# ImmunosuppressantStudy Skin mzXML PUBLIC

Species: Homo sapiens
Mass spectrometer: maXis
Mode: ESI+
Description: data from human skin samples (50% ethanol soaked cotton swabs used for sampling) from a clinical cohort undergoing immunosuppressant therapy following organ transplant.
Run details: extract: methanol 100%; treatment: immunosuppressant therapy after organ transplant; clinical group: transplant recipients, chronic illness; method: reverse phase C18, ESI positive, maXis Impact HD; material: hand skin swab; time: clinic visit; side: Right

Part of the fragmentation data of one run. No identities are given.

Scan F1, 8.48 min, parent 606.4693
99.0794, int 20
115.1111, int 54
117.0909, int 46
173.1533, int 100
174.1572, int 12
175.1324, int 19
231.1979, int 29
233.1736, int 28
234.1792, int 21
311.2195, int 10
313.1987, int 11
369.2580, int 14
370.2709, int 17
371.2397, int 20
428.3022, int 11
429.2751, int 15
438.7912, int 10
445.3121, int 20
486.3416, int 11
543.4059, int 12
563.3727, int 11
601.4302, int 14

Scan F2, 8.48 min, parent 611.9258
115.1105, int 4
173.1535, int 5
174.1578, int 1
211.0942, int 1
231.1927, int 1
289.2360, int 1
311.2231, int 3
312.2216, int 1
369.2590, int 2
371.2402, int 4
372.2393, int 1
389.2509, int 3
428.3079, int 1
429.2831, int 2
445.3174, int 2
485.3464, int 2
543.3923, int 2
563.3727, int 1
611.9256, int 100

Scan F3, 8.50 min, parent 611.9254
115.1118, int 3
117.0935, int 3
173.1537, int 8
174.1574, int 1
214.1562, int 1
231.1950, int 2
233.1749, int 1
311.2183, int 2
313.1974, int 1
369.2642, int 4
371.2397, int 3
389.2494, int 1
427.3063, int 3
429.2873, int 2
430.2848, int 1
447.2960, int 1
485.3427, int 2
487.3257, int 1
505.3359, int 2
543.3896, int 2
563.3757, int 2
611.9252, int 100

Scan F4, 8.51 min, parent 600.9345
97.0634, int 16
115.0745, int 17
115.1133, int 48
117.0911, int 85
173.1522, int 100
174.1554, int 24
175.1357, int 22
231.1954, int 17
233.1751, int 29
311.2202, int 31
345.2019, int 29
369.2606, int 32
371.2414, int 47
387.2724, int 25
427.3026, int 20
429.2805, int 33
445.3070, int 15
485.3408, int 30
486.3442, int 13
487.3224, int 15
503.3596, int 18
543.3909, int 16

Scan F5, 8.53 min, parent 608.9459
115.1108, int 54
117.0912, int 61
173.1527, int 100
174.1566, int 21
175.1323, int 17
231.1940, int 33
233.1734, int 21
311.2184, int 14
313.1960, int 10
369.2616, int 26
370.2651, int 10
371.2411, int 20
372.2444, int 11
387.2694, int 16
427.3014, int 13
429.2810, int 26
445.3147, int 17
447.2978, int 10
485.3433, int 13
487.3239, int 14
503.3571, int 15
543.3867, int 11

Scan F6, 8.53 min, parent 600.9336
115.1131, int 30
116.1126, int 16
117.0895, int 43
139.0712, int 16
173.1523, int 100
174.1562, int 28
175.1326, int 14
231.1954, int 30
233.1746, int 31
255.1535, int 22
311.2203, int 41
313.2012, int 20
369.2590, int 29
371.2440, int 25
387.2686, int 19
429.2815, int 29
430.2814, int 16
445.2338, int 15
487.3172, int 27
503.3531, int 18
545.3653, int 18
561.3887, int 23

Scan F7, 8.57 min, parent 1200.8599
81.0706, int 8
95.0861, int 7
115.1117, int 16
173.1494, int 7
173.1954, int 9
179.1424, int 7
193.0881, int 8
283.2620, int 8
311.2944, int 20
325.1726, int 7
446.7477, int 8
503.8087, int 8
545.2550, int 7
587.5281, int 7
592.4911, int 8
601.2877, int 8
725.4458, int 7
759.0439, int 8
798.7686, int 8
818.1505, int 10
1197.9329, int 7
1200.8605, int 100

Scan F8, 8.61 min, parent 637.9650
115.0724, int 14
115.1103, int 26
117.0908, int 28
165.0894, int 17
173.1545, int 100
175.1314, int 17
227.2019, int 13
231.1973, int 27
233.1760, int 23
283.2571, int 28
291.2175, int 15
347.2885, int 15
428.2973, int 14
429.2790, int 39
446.3126, int 15
447.2972, int 15
485.3372, int 18
505.3363, int 15
612.4067, int 13
621.4175, int 17
635.4586, int 13
635.4712, int 17

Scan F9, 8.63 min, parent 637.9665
115.1107, int 38
117.0913, int 35
173.1530, int 100
174.1562, int 20
175.1327, int 12
231.1953, int 25
233.1754, int 23
255.1582, int 9
289.2334, int 11
311.2149, int 16
347.2750, int 8
369.2616, int 11
371.2446, int 13
389.2502, int 8
427.3034, int 13
429.2815, int 29
445.3148, int 13
487.3196, int 18
505.3348, int 12
543.3843, int 11
601.4190, int 10
621.4240, int 14

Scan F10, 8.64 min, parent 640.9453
115.1116, int 3
117.0911, int 3
173.1529, int 8
174.1570, int 2
231.1974, int 3
255.1584, int 2
311.2190, int 2
369.2611, int 2
371.2378, int 2
372.2475, int 1
387.2671, int 2
429.2799, int 2
445.3101, int 2
447.2887, int 1
485.3417, int 1
487.3232, int 1
543.3854, int 2
545.3510, int 2
561.3791, int 1
601.4350, int 2
640.9456, int 100

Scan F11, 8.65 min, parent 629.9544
115.0754, int 13
115.1103, int 63
117.0920, int 33
118.0965, int 16
133.0850, int 14
173.1525, int 100
175.1331, int 13
211.0934, int 13
231.1935, int 18
233.1740, int 28
289.2356, int 15
311.2203, int 38
333.1682, int 13
369.2602, int 37
371.2402, int 49
387.2636, int 20
427.2986, int 20
429.2836, int 24
487.3188, int 15
543.3943, int 20
559.5209, int 16
563.3625, int 14

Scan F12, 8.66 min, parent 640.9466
115.1130, int 3
117.0914, int 3
173.1533, int 7
174.1564, int 1
231.1964, int 2
255.1583, int 1
289.2409, int 1
311.2193, int 2
369.2605, int 2
371.2403, int 2
372.2455, int 1
387.2737, int 1
389.2515, int 1
427.3027, int 1
429.2820, int 3
445.3151, int 1
447.2965, int 1
485.3430, int 1
503.3513, int 1
505.3393, int 1
621.4160, int 2
640.9469, int 100

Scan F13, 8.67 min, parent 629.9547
115.0732, int 18
115.1116, int 54
117.0910, int 66
173.1532, int 100
174.1556, int 18
175.1349, int 26
231.1961, int 35
233.1741, int 27
311.2181, int 17
369.2604, int 26
371.2391, int 36
387.2711, int 21
427.3057, int 35
429.2830, int 40
445.3129, int 13
485.3400, int 32
487.3223, int 40
543.3870, int 22
561.3947, int 25
601.4250, int 26
603.4119, int 14
621.4191, int 15

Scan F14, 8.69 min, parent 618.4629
99.0828, int 48
108.0923, int 48
109.0967, int 44
121.1086, int 49
123.1155, int 51
157.1253, int 66
163.1485, int 48
168.0395, int 73
326.1612, int 54
331.9483, int 73
333.1659, int 80
363.2284, int 46
393.9689, int 58
411.3573, int 72
413.9788, int 76
415.9670, int 62
477.9901, int 52
540.0055, int 91
557.9678, int 46
558.0211, int 90
559.5089, int 85
560.5112, int 100

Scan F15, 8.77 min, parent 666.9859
115.1124, int 51
117.0905, int 59
118.0938, int 11
173.1535, int 100
174.1576, int 11
175.1337, int 16
231.1939, int 17
233.1726, int 20
289.2327, int 9
291.2119, int 11
309.2765, int 9
311.2206, int 10
369.2675, int 12
371.2351, int 15
387.2719, int 15
389.2498, int 11
429.2782, int 13
445.3147, int 9
485.3420, int 11
543.3885, int 14
561.4009, int 9
621.4241, int 26

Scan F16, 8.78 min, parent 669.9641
115.1106, int 8
117.0902, int 3
173.1527, int 10
174.1567, int 2
217.1848, int 2
231.1942, int 4
289.2397, int 2
295.1489, int 2
311.2159, int 2
369.2576, int 3
371.2381, int 3
387.2727, int 2
429.2776, int 5
445.3110, int 2
487.3221, int 4
503.3419, int 3
543.3875, int 2
601.4289, int 2
619.4424, int 2
621.4213, int 2
667.4652, int 3
669.9670, int 100

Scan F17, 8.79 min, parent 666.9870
115.1116, int 38
117.0914, int 40
118.0937, int 9
173.1529, int 100
175.1317, int 20
214.1546, int 10
227.1988, int 9
231.1940, int 30
233.1741, int 26
255.1542, int 12
289.2346, int 11
311.2173, int 11
369.2592, int 12
371.2401, int 22
387.2707, int 19
427.3030, int 10
429.2798, int 20
445.3122, int 12
487.3246, int 16
543.3844, int 11
619.4333, int 8
621.4216, int 9

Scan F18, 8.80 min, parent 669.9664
115.1116, int 3
117.0912, int 3
173.1523, int 11
174.1552, int 2
231.1960, int 3
289.2350, int 1
311.2197, int 2
313.1961, int 1
369.2596, int 2
371.2371, int 4
387.2757, int 2
427.2984, int 2
429.2813, int 3
445.3135, int 1
485.3437, int 2
487.3243, int 1
543.3830, int 1
544.3850, int 1
601.4258, int 3
669.9660, int 100

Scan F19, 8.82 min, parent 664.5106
115.1114, int 51
117.0903, int 53
159.1391, int 6
173.1532, int 100
174.1559, int 20
175.1322, int 18
227.2002, int 34
231.1953, int 43
233.1744, int 32
234.1784, int 6
311.2181, int 12
313.1979, int 6
329.2280, int 6
369.2603, int 20
371.2377, int 18
387.2704, int 11
427.3022, int 6
429.2809, int 21
445.3113, int 10
485.3509, int 6
487.3238, int 7
621.4216, int 7

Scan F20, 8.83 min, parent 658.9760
99.0830, int 10
115.1113, int 59
117.0916, int 36
118.0940, int 8
173.1533, int 100
174.1588, int 12
175.1332, int 25
231.1937, int 30
233.1745, int 20
309.2808, int 10
311.2165, int 15
313.1659, int 8
369.2561, int 18
371.2396, int 24
372.2422, int 7
428.3020, int 8
429.2830, int 15
445.3150, int 12
485.3433, int 8
503.3507, int 10
543.3885, int 9
603.3972, int 7

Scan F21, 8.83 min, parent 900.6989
93.1043, int 4
113.1333, int 5
117.0921, int 5
131.0688, int 6
133.0875, int 10
149.1001, int 5
215.2002, int 7
227.1988, int 19
228.2007, int 9
235.1335, int 5
255.2309, int 100
256.2347, int 20
339.1345, int 6
343.2827, int 5
367.1456, int 5
475.3688, int 5
669.4673, int 5
814.5267, int 5
841.5741, int 5
896.6028, int 5
896.7061, int 5
900.7011, int 13

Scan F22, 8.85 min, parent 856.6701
117.0917, int 6
133.0851, int 3
171.1746, int 3
175.1342, int 4
177.1134, int 4
215.1995, int 3
221.1385, int 3
227.1986, int 31
228.2025, int 5
233.1760, int 4
241.2176, int 14
255.2320, int 100
256.2333, int 21
259.2218, int 5
299.2563, int 3
331.2120, int 3
409.2636, int 3
447.2917, int 3
795.5512, int 4
853.5832, int 3
854.6447, int 4
856.6736, int 17

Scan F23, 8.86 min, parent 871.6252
87.0828, int 17
99.0816, int 13
115.0763, int 11
117.0910, int 79
162.9115, int 12
175.1311, int 100
215.1434, int 14
217.1792, int 12
233.1745, int 78
234.1775, int 14
291.2182, int 37
313.2020, int 14
389.2473, int 20
447.2970, int 15
448.2940, int 12
504.3275, int 12
505.3403, int 18
561.3606, int 12
621.4224, int 18
679.4582, int 26
737.5053, int 13
738.4999, int 12

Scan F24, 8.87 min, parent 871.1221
117.0912, int 100
175.1331, int 91
176.1426, int 32
233.1740, int 100
234.1750, int 27
291.2167, int 46
313.2010, int 27
331.2080, int 36
349.2587, int 28
371.2448, int 25
389.2523, int 45
390.2611, int 36
407.2978, int 30
429.2828, int 32
447.2898, int 42
448.3009, int 37
505.3367, int 32
545.3602, int 26
619.3979, int 25
669.4674, int 25
738.5061, int 31
853.5888, int 37

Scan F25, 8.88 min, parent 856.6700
117.0920, int 6
175.1317, int 10
193.1436, int 5
211.2047, int 5
227.1992, int 11
233.1718, int 6
241.2162, int 8
255.2316, int 100
256.2360, int 10
496.8337, int 5
559.5226, int 5
563.3672, int 7
564.3870, int 5
641.4359, int 7
679.4706, int 5
737.5094, int 5
738.4930, int 5
795.5402, int 7
802.8813, int 6
853.5789, int 8
854.6172, int 10
856.6774, int 12

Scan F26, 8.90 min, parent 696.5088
96.0559, int 37
115.0735, int 34
115.1069, int 39
117.0904, int 100
133.1019, int 28
159.1382, int 29
173.1552, int 59
175.1329, int 63
231.1941, int 29
239.0971, int 25
239.2020, int 29
255.2285, int 54
256.2360, int 26
281.2491, int 43
283.2635, int 47
293.1382, int 33
315.2455, int 26
317.2110, int 27
347.2794, int 29
543.3939, int 25
629.4087, int 25
677.4788, int 25

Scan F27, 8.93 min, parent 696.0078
115.0764, int 24
115.1112, int 57
117.0907, int 32
157.1220, int 12
173.1523, int 100
174.1576, int 19
175.1324, int 26
214.1553, int 18
231.1951, int 71
233.1754, int 25
243.1715, int 13
289.2372, int 21
291.2174, int 14
311.2168, int 15
349.2633, int 14
369.2612, int 24
371.2393, int 20
427.3028, int 14
429.2800, int 14
445.3141, int 16
485.3429, int 14
679.4520, int 12

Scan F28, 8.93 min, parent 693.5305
115.0762, int 11
115.1130, int 31
117.0909, int 40
173.1536, int 100
174.1549, int 10
175.1322, int 20
231.1938, int 38
233.1745, int 33
253.2177, int 14
255.1582, int 11
289.2343, int 12
291.2203, int 9
313.2069, int 15
349.2562, int 9
369.2649, int 10
371.2407, int 19
379.2459, int 9
429.2826, int 23
445.3123, int 10
487.3221, int 9
621.4180, int 10
691.5271, int 14

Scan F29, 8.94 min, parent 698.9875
115.1115, int 7
173.1525, int 11
173.1774, int 2
174.1539, int 5
185.1359, int 2
231.1935, int 4
243.1711, int 2
255.1578, int 3
289.2344, int 2
311.2202, int 3
369.2558, int 3
371.2341, int 2
389.2458, int 2
427.3049, int 2
429.2799, int 3
445.3110, int 3
487.3187, int 2
503.3581, int 2
543.3856, int 2
561.3978, int 2
617.4522, int 2
698.9885, int 100

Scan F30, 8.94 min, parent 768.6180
89.0598, int 5
117.0892, int 3
133.0820, int 2
161.1148, int 2
171.1758, int 2
177.1105, int 4
197.0768, int 2
215.1994, int 2
227.1996, int 30
228.2026, int 4
229.0037, int 2
241.2159, int 16
242.2211, int 2
247.0122, int 4
255.2313, int 100
256.2345, int 17
257.2366, int 3
299.2590, int 5
493.3372, int 3
765.5809, int 2
768.6190, int 9

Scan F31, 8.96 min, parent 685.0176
115.0748, int 10
115.1102, int 43
117.0912, int 40
173.1536, int 100
175.1339, int 26
231.1966, int 17
233.1735, int 16
255.1514, int 18
291.2117, int 13
311.2198, int 12
369.2603, int 22
371.2415, int 21
387.2721, int 10
401.2335, int 12
429.2837, int 22
445.3114, int 10
447.2904, int 10
487.3213, int 9
503.3547, int 13
561.3958, int 12
617.4186, int 9
683.4776, int 11

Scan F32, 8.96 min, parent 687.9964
115.1105, int 44
117.0901, int 32
173.1530, int 100
175.1300, int 18
231.1960, int 31
233.1719, int 21
311.2195, int 30
313.1986, int 12
369.2599, int 23
371.2404, int 23
387.2704, int 17
429.2778, int 17
485.3453, int 19
487.3244, int 11
503.3559, int 13
601.4158, int 11
659.4792, int 12
677.4758, int 13
685.4384, int 12
685.5213, int 42
686.1382, int 54
686.4727, int 24

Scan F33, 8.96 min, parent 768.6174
95.0882, int 7
108.0012, int 6
133.0852, int 6
157.1190, int 6
171.1373, int 8
177.1107, int 8
215.1989, int 8
227.2002, int 7
228.9967, int 8
231.0177, int 8
241.2131, int 10
247.0138, int 8
255.0825, int 7
255.2299, int 100
256.2324, int 21
257.2308, int 10
269.2495, int 9
401.2436, int 6
449.2983, int 7
485.2849, int 6
699.0016, int 16
765.5637, int 17

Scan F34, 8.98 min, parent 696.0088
115.1112, int 55
117.0908, int 36
173.1534, int 100
174.1570, int 12
175.1328, int 15
185.1348, int 14
214.1538, int 8
231.1948, int 38
233.1751, int 19
289.2370, int 10
311.2178, int 15
347.2779, int 8
369.2610, int 16
371.2402, int 18
387.2697, int 12
427.3042, int 12
429.2834, int 18
430.2863, int 8
445.3119, int 15
485.3437, int 11
487.3255, int 12
503.3528, int 7

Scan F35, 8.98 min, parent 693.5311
115.0740, int 5
115.1115, int 37
117.0911, int 34
173.1533, int 100
174.1573, int 12
175.1318, int 19
231.1949, int 30
233.1752, int 23
255.1547, int 5
289.2384, int 9
291.2167, int 7
311.2179, int 6
369.2609, int 12
371.2404, int 13
387.2705, int 6
427.3045, int 7
429.2813, int 16
445.3108, int 8
485.3418, int 7
487.3231, int 8
543.3865, int 7
621.4196, int 6

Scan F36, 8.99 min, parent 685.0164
115.1109, int 52
117.0921, int 28
159.1357, int 9
173.1528, int 100
174.1552, int 18
175.1337, int 26
177.1490, int 9
231.1953, int 21
232.2011, int 10
233.1738, int 29
255.1568, int 14
311.2188, int 21
313.1935, int 14
369.2581, int 14
371.2410, int 15
387.2673, int 12
401.2246, int 17
427.3039, int 16
429.2814, int 23
485.3441, int 16
487.3206, int 13
544.3931, int 9

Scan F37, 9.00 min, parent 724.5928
85.1002, int 3
87.0464, int 2
89.0608, int 2
95.0835, int 2
109.1032, int 3
115.1103, int 4
117.0939, int 3
133.0883, int 3
173.1273, int 2
177.1034, int 3
227.2008, int 17
241.2164, int 10
251.1222, int 3
255.2309, int 100
256.2346, int 25
257.2437, int 2
269.2444, int 2
542.4131, int 2
604.4073, int 2
698.4750, int 3
721.5290, int 3
724.5967, int 6

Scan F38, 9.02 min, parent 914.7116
87.0435, int 2
117.0912, int 3
133.0854, int 4
177.1123, int 3
185.1877, int 2
221.1369, int 3
227.2008, int 3
229.2137, int 3
241.2140, int 4
242.2186, int 2
253.2195, int 3
255.2305, int 100
256.2354, int 22
269.2476, int 22
270.2492, int 4
299.2582, int 4
387.3119, int 2
914.7112, int 17

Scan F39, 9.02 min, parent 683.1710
115.0737, int 9
115.1110, int 11
117.0915, int 13
173.1535, int 39
174.1560, int 8
175.1340, int 6
227.1996, int 48
231.1939, int 19
233.1750, int 18
241.2147, int 13
242.2178, int 6
255.2306, int 100
256.2345, int 18
257.2365, int 6
293.1853, int 4
313.1932, int 5
371.2375, int 5
401.2351, int 5
407.2966, int 5
429.2835, int 7
680.5631, int 8
681.5586, int 6

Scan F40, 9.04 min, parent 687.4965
115.1103, int 13
117.0913, int 7
173.1523, int 27
174.1602, int 3
175.1334, int 5
231.1939, int 6
233.1759, int 4
256.1624, int 4
291.2193, int 4
311.2239, int 3
313.2103, int 4
369.2571, int 5
371.2439, int 5
379.2520, int 3
387.2731, int 6
428.3073, int 3
429.2855, int 9
437.2935, int 5
485.3532, int 3
486.3424, int 3
685.4401, int 11
685.5234, int 100

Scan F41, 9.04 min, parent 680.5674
108.0822, int 3
115.1125, int 3
117.0888, int 4
173.1531, int 9
175.1321, int 3
227.2005, int 10
228.2016, int 7
231.1944, int 4
234.1773, int 2
241.2175, int 13
255.2322, int 100
256.2352, int 18
257.2393, int 4
371.2448, int 6
429.2780, int 4
487.3219, int 2
495.2693, int 3
503.3499, int 3
551.3318, int 4
643.4318, int 3
677.5135, int 4
680.5620, int 4

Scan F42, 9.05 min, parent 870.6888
87.0447, int 5
117.0916, int 4
133.0842, int 4
135.1009, int 2
177.1129, int 5
203.1311, int 4
221.1375, int 3
229.2137, int 3
241.2141, int 5
255.2320, int 100
256.2339, int 17
257.2376, int 3
261.1696, int 3
269.2476, int 22
270.2518, int 3
299.2582, int 3
387.3073, int 2
870.6844, int 13

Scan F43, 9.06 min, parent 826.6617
166.1251, int 4
167.0710, int 4
180.1170, int 5
210.0777, int 4
227.2139, int 5
229.2191, int 6
233.0308, int 5
237.1161, int 5
240.1000, int 4
241.2145, int 6
242.8418, int 4
255.2311, int 100
256.2348, int 26
269.2480, int 10
271.2469, int 4
273.1822, int 4
367.2132, int 7
389.2207, int 4
571.3589, int 4
803.4938, int 6
823.5261, int 5
826.6640, int 11

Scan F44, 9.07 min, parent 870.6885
87.0440, int 9
89.0587, int 3
117.0913, int 6
133.0860, int 4
141.1604, int 4
161.1190, int 4
175.1328, int 3
177.1085, int 5
203.1291, int 4
221.1389, int 3
233.1746, int 5
241.2193, int 6
255.2310, int 100
256.2341, int 24
257.2365, int 8
261.1660, int 5
269.2477, int 33
270.2520, int 8
273.2389, int 3
283.2621, int 3
299.2573, int 4
870.6815, int 13

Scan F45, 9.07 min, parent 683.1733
115.1114, int 36
117.0902, int 33
173.1548, int 100
174.1575, int 21
175.1342, int 30
231.1941, int 51
233.1745, int 43
255.2338, int 33
292.2201, int 17
311.2167, int 25
331.2065, int 17
371.2419, int 43
429.2817, int 26
447.2839, int 22
495.2665, int 25
503.3656, int 21
551.3325, int 18
607.3843, int 26
643.4323, int 28
644.4340, int 19
645.4379, int 21
680.4583, int 19

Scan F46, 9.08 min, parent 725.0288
115.1117, int 40
117.0910, int 42
173.1536, int 100
174.1568, int 16
175.1285, int 18
231.1948, int 64
233.1769, int 64
283.2646, int 22
291.2150, int 18
311.2218, int 28
349.2543, int 14
369.2634, int 16
371.2407, int 27
372.2468, int 14
394.2541, int 13
417.2304, int 17
428.3089, int 13
445.3138, int 17
485.3483, int 15
619.4383, int 14
660.4686, int 13
685.4369, int 13

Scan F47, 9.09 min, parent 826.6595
177.1098, int 3
211.2041, int 2
227.1992, int 2
229.2144, int 3
241.2146, int 4
255.2309, int 100
256.2353, int 25
257.2386, int 2
269.2447, int 8
299.2569, int 3
826.6584, int 11

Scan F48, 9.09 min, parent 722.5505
115.1116, int 28
117.0908, int 33
118.0943, int 5
173.1526, int 100
175.1323, int 13
214.1572, int 5
231.1946, int 24
233.1739, int 15
234.1785, int 8
283.2620, int 7
289.2379, int 5
311.2148, int 7
313.1968, int 6
369.2605, int 5
371.2430, int 10
389.2443, int 5
407.2974, int 5
429.2843, int 12
487.3228, int 6
621.4219, int 6
679.4604, int 6
720.4713, int 5

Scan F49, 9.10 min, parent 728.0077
115.1118, int 5
117.0917, int 4
173.1528, int 18
174.1548, int 2
231.1953, int 5
232.1966, int 1
233.1787, int 1
311.2156, int 2
313.1982, int 2
369.2627, int 4
371.2396, int 3
387.2695, int 2
427.3047, int 2
429.2840, int 5
430.2826, int 1
445.3161, int 2
485.3449, int 2
487.3222, int 1
543.3855, int 2
718.5320, int 1
724.8268, int 1
728.0087, int 100

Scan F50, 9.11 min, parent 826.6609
89.0617, int 4
133.0889, int 3
141.1599, int 2
177.1116, int 9
227.1999, int 2
241.2144, int 3
255.2316, int 100
256.2355, int 20
257.2335, int 3
269.2474, int 23
270.2515, int 5
283.2675, int 3
329.1584, int 2
803.8770, int 2
822.5697, int 4
822.9008, int 2
823.2308, int 3
823.5724, int 3
823.9193, int 2
826.6627, int 11

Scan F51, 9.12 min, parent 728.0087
115.1120, int 5
117.0909, int 3
173.1533, int 12
174.1562, int 2
214.1534, int 4
231.1958, int 3
232.1968, int 1
233.1727, int 1
289.2354, int 1
311.2180, int 2
369.2603, int 2
371.2396, int 3
387.2710, int 2
427.3032, int 2
429.2823, int 3
445.3093, int 1
487.3220, int 2
543.3868, int 1
601.4327, int 1
621.4207, int 1
724.8270, int 1
728.0092, int 100

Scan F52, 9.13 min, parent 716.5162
115.1098, int 32
117.0914, int 30
123.0404, int 8
173.1533, int 100
175.1290, int 13
231.1951, int 31
233.1729, int 19
234.1745, int 10
311.2164, int 15
313.1987, int 15
371.2459, int 14
387.2699, int 10
429.2788, int 21
430.2875, int 12
445.3146, int 11
486.3436, int 8
487.3213, int 11
488.3341, int 8
543.3911, int 10
561.4019, int 9
601.4323, int 10
659.4767, int 8

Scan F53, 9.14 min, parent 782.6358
133.0857, int 3
177.1124, int 3
241.2158, int 5
255.2317, int 100
256.2353, int 20
269.2469, int 18
270.2512, int 3
782.6368, int 9

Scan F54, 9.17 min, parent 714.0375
101.0954, int 19
115.0748, int 27
115.1109, int 43
117.0909, int 27
159.1348, int 17
173.1526, int 100
174.1573, int 14
175.1319, int 27
231.1957, int 39
233.1727, int 47
235.1785, int 13
255.1545, int 13
308.2514, int 16
311.2206, int 16
369.2557, int 19
371.2374, int 16
387.2735, int 23
429.2793, int 15
487.3175, int 31
502.3380, int 13
601.4352, int 13
617.4241, int 15

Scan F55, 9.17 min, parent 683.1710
115.1116, int 29
117.0911, int 53
173.1518, int 100
174.1556, int 19
231.1954, int 37
233.1746, int 33
255.1544, int 40
369.2632, int 25
371.2370, int 19
387.2662, int 24
401.2303, int 17
429.2824, int 30
487.3240, int 18
495.2686, int 23
505.3256, int 24
561.3892, int 19
563.4059, int 22
621.4240, int 26
645.4509, int 43
679.4568, int 23
681.4648, int 28

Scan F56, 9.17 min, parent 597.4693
99.0453, int 9
151.1129, int 7
152.0815, int 7
223.0974, int 6
228.2038, int 6
253.1048, int 7
254.1069, int 6
256.2319, int 11
263.1864, int 8
282.2849, int 7
283.2800, int 7
293.1330, int 6
311.3103, int 9
313.1362, int 11
319.1143, int 7
329.1600, int 6
342.1335, int 6
435.9917, int 7
443.3518, int 14
444.3445, int 7
505.3344, int 7
597.4697, int 100

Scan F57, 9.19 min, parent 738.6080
133.0837, int 3
177.1128, int 2
199.1702, int 2
229.2134, int 2
241.2158, int 4
255.2309, int 100
256.2341, int 19
257.2380, int 2
269.2461, int 19
270.2512, int 5
738.6085, int 6

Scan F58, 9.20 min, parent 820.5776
87.0437, int 49
117.0898, int 100
118.0981, int 51
157.1230, int 51
175.1319, int 86
233.1729, int 81
291.2139, int 43
380.2427, int 63
389.2502, int 59
409.2673, int 58
438.2907, int 52
447.2904, int 64
467.3094, int 65
496.3357, int 48
496.8295, int 57
505.3370, int 65
554.3645, int 61
563.3759, int 69
621.4171, int 71
679.4578, int 61
737.5013, int 67
795.5431, int 53

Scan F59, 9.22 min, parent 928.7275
89.0604, int 4
109.1008, int 3
117.0900, int 10
133.0858, int 12
171.1754, int 4
175.1317, int 7
177.1116, int 4
215.1985, int 8
233.1724, int 9
243.2271, int 6
255.2311, int 93
256.2335, int 19
259.2267, int 3
269.2460, int 64
270.2504, int 7
271.2524, int 4
283.2628, int 100
284.2661, int 31
285.2721, int 5
505.3295, int 4
795.5394, int 4
928.7283, int 38

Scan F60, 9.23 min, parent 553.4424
110.0681, int 4
113.0486, int 3
125.0186, int 3
133.1011, int 3
179.1051, int 4
187.0373, int 3
255.1208, int 2
295.1457, int 2
295.1869, int 2
298.3472, int 8
311.1472, int 3
324.1536, int 2
351.1747, int 3
353.1899, int 4
363.1785, int 2
476.0983, int 3
484.9908, int 2
550.5206, int 3
550.6263, int 57
551.4267, int 6
551.6316, int 37
553.4421, int 100
